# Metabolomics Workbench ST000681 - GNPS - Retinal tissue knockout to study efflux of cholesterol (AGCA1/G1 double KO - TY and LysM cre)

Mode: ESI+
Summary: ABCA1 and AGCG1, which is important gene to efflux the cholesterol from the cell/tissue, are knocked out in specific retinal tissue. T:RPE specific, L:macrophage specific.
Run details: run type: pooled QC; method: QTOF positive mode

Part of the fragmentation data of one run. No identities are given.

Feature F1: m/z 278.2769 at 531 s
|mz|relative abundance|
|---:|---:|
|176.0216|1000|
|149.0216|781|
|194.0333|447|
|158.0125|413|
|98.9754|96|
|121.0304|96|
|169.0933|85|
|218.0304|65|
|98.9834|44|

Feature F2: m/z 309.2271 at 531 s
|mz|relative abundance|
|---:|---:|
|176.0237|1000|
|194.0373|329|
|59.0519|309|
|149.0239|250|
|193.1340|177|
|187.0954|174|
|218.0711|161|
|117.0881|157|
|158.0119|137|
|278.1490|91|

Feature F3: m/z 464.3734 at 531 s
|mz|relative abundance|
|---:|---:|
|74.0976|1000|
|176.0243|449|
|309.2347|378|
|149.0229|216|
|218.0651|205|
|176.0404|202|
|158.0134|139|
|278.1243|116|
|261.2409|112|
|309.1979|110|

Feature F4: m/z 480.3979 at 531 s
|mz|relative abundance|
|---:|---:|
|88.1124|1000|
|176.0264|635|
|89.1141|412|
|464.3558|246|
|309.2146|240|
|194.0317|203|
|278.1938|195|
|463.4173|168|
|339.3389|143|
|464.3703|126|

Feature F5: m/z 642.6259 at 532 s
|mz|relative abundance|
|---:|---:|
|632.6366|1000|
|264.2690|977|
|607.5660|294|
|614.6202|171|
|282.2796|154|
|252.2683|96|
|341.3047|51|
|602.6282|44|
|368.3887|43|

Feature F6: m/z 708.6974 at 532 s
|mz|relative abundance|
|---:|---:|
|708.6944|1000|
|632.6360|168|
|59.0627|117|
|607.5687|103|
|411.3458|83|
|435.3457|65|
|575.5038|62|
|264.2689|57|
|409.3306|39|
|463.3756|22|

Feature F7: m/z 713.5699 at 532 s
|mz|relative abundance|
|---:|---:|
|708.6980|1000|
|713.5699|451|
|411.3469|137|
|575.5088|113|
|435.3476|102|
|632.6335|97|
|409.3324|60|
|708.5851|45|

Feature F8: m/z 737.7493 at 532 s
|mz|relative abundance|
|---:|---:|
|737.7507|1000|
|708.6993|449|
|713.5701|395|
|88.1127|325|
|632.6318|173|
|708.6003|88|
|650.6459|67|
|575.5020|46|
|411.3491|43|
|435.3475|40|

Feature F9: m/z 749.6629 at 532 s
|mz|relative abundance|
|---:|---:|
|737.7522|1000|
|708.6919|280|
|713.5677|240|
|632.6317|229|
|708.6183|79|
|650.6411|57|
|264.2676|52|
|59.0610|41|
|737.5616|41|

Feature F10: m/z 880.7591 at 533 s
|mz|relative abundance|
|---:|---:|
|851.7139|1000|
|737.7513|900|
|749.6248|518|
|713.5802|245|
|708.7040|211|
|632.6351|205|
|650.6420|65|
|575.5096|55|
|737.5763|53|
|708.6022|43|

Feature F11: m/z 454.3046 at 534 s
|mz|relative abundance|
|---:|---:|
|149.0236|1000|
|413.2708|420|
|454.3093|289|
|413.2510|213|
|205.0151|183|
|101.0610|151|
|261.1277|139|
|261.1139|126|
|158.0155|83|
|159.0625|79|

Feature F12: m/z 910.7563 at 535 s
|mz|relative abundance|
|---:|---:|
|893.7214|1000|
|853.7275|266|
|875.7121|141|
|888.7612|88|
|575.5018|79|
|613.4774|66|
|599.4971|65|

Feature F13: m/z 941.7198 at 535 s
|mz|relative abundance|
|---:|---:|
|941.7250|1000|
|910.7296|610|
|893.7230|484|
|875.7125|132|
|853.7317|89|
|575.5029|55|
|613.4833|54|
|599.5078|43|
|549.4880|40|
|184.0726|39|

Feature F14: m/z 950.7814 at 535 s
|mz|relative abundance|
|---:|---:|
|941.7251|1000|
|910.7296|249|
|893.7203|229|
|950.7737|101|
|672.6269|90|
|875.7223|48|

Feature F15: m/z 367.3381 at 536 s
|mz|relative abundance|
|---:|---:|
|88.1128|1000|
|149.0232|730|
|89.1161|362|
|279.1616|162|
|205.0867|130|
|367.3380|101|

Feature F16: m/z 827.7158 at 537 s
|mz|relative abundance|
|---:|---:|
|739.5859|1000|
|827.7134|632|
|734.6306|415|
|709.5517|182|
|647.4588|86|
|437.3647|64|
|439.3796|59|
|517.4253|50|
|601.5201|46|

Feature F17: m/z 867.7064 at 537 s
|mz|relative abundance|
|---:|---:|
|867.7051|1000|
|827.7144|417|
|739.5877|300|
|734.6281|131|
|709.5546|53|
|647.4622|31|
|571.4703|30|
|549.4911|29|
|573.4856|25|
|599.5041|20|

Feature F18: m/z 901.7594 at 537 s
|mz|relative abundance|
|---:|---:|
|867.7065|1000|
|827.7122|206|
|739.5836|156|
|734.6261|49|

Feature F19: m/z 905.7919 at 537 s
|mz|relative abundance|
|---:|---:|
|867.7074|1000|
|901.7408|774|
|827.7103|209|
|632.4993|201|
|606.4776|140|
|739.5896|127|
|578.5186|88|
|631.4912|71|
|605.4779|52|
|734.6323|52|

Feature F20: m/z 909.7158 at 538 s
|mz|relative abundance|
|---:|---:|
|909.7144|1000|
|905.7643|457|
|867.7057|329|
|901.7393|230|
|632.4927|141|
|606.4787|69|
|578.5250|60|
|631.4973|53|
|827.7172|51|
|577.5188|38|

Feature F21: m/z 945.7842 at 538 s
|mz|relative abundance|
|---:|---:|
|909.7163|1000|
|945.7719|440|
|905.7516|250|
|867.7052|178|
|901.7463|105|
|632.4990|52|

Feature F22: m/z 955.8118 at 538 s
|mz|relative abundance|
|---:|---:|
|955.8025|1000|
|909.7126|886|
|945.7698|727|
|905.7578|193|
|867.7090|108|
|901.7401|81|

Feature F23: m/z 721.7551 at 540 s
|mz|relative abundance|
|---:|---:|
|686.6408|1000|
|686.5482|148|
|704.5748|102|
|685.5556|97|
|59.0627|76|
|721.7552|63|
|369.3505|57|

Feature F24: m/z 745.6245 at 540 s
|mz|relative abundance|
|---:|---:|
|686.6383|1000|
|721.6125|731|
|721.4920|172|
|686.5580|152|
|745.6175|127|
|685.5492|107|
|721.7543|107|
|369.3523|57|
|704.5688|53|

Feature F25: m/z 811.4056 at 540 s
|mz|relative abundance|
|---:|---:|
|686.6443|1000|
|721.6113|683|
|811.4030|449|
|745.6188|194|
|721.4922|193|
|686.5610|190|
|184.0716|119|
|721.7582|111|
|709.3785|95|
|685.5515|79|

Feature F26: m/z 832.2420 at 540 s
|mz|relative abundance|
|---:|---:|
|832.2423|1000|
|811.6274|496|
|686.6425|321|
|811.4078|299|
|721.6169|240|
|355.0687|218|
|709.3802|112|
|184.0723|79|
|745.6187|71|
|299.0620|60|

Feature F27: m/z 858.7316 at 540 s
|mz|relative abundance|
|---:|---:|
|832.2405|1000|
|858.7321|906|
|355.0680|246|
|811.6290|229|
|686.6421|192|
|184.0726|173|
|832.7153|166|
|811.4034|152|
|832.5776|85|
|299.0614|79|

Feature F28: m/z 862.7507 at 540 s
|mz|relative abundance|
|---:|---:|
|858.7314|1000|
|832.2366|747|
|862.7444|467|
|827.7127|411|
|184.0723|171|
|811.4091|109|
|686.6458|91|
|832.7134|83|
|355.0701|83|
|571.4690|61|

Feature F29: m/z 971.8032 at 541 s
|mz|relative abundance|
|---:|---:|
|858.7232|1000|
|827.7089|765|
|862.7457|741|
|832.2397|527|
|971.8113|501|
|571.4697|147|
|862.6628|90|
|549.4872|88|
|832.7067|87|
|573.4855|72|

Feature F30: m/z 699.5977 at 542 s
|mz|relative abundance|
|---:|---:|
|467.4109|1000|
|439.3789|574|
|684.6166|502|
|495.4413|182|
|699.5958|167|
|411.3475|134|
|183.1736|43|
